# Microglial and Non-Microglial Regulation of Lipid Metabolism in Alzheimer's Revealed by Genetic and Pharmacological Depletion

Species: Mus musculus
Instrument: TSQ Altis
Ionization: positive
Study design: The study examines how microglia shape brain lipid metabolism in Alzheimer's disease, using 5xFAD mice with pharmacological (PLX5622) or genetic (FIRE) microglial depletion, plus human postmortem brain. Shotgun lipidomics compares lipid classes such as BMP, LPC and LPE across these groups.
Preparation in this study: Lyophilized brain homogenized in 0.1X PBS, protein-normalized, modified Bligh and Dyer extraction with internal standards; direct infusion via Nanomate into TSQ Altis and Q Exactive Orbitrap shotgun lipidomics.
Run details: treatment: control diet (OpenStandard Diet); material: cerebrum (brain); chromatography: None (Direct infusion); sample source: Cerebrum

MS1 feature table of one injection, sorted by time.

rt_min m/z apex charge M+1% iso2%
0.06 504.5 1.7e5 - - -
0.06 703.3 9.1e4 - - -
0.06 711.9 7.8e4 - - -
0.07 597.4 8.2e4 - - -
0.09 542.4 5.5e5 - - -
0.09 484.1 1.8e5 - - -
0.09 662.5 1.3e5 - - -
0.09 636.5 6.8e4 - - -
0.10 573.5 2.1e5 - - -
0.10 702.6 7.9e4 - - -
0.10 777.9 3.8e4 - - -
0.11 577.2 9.8e5 - - -
0.11 667.5 8.7e4 - - -
0.12 724.1 6.1e4 - - -
0.14 548.6 1.7e5 - - -
0.14 779.6 4.7e4 - - -
0.14 726.6 3.9e4 - - -
0.14 748.9 3.2e4 - - -
0.15 751.7 5.9e4 - - -
0.15 686.5 5.3e4 - - -
0.15 750.8 5.2e4 - - -
0.16 665.8 5.6e4 - - -
0.17 699.4 7.9e4 - - -
0.17 672.6 7.5e4 - - -
0.19 717.9 7.3e4 - - -
0.19 772.8 4.1e4 - - -
0.20 558.4 1.2e5 - - -
0.20 553.5 5.0e4 - - -
0.20 750.2 5.0e4 - - -
0.21 604.5 2.0e5 - - -
0.22 485.4 1.6e5 - - -
0.23 600.6 1.9e5 - - -
0.23 742.2 4.5e4 - - -
0.27 741.7 4.3e4 - - -
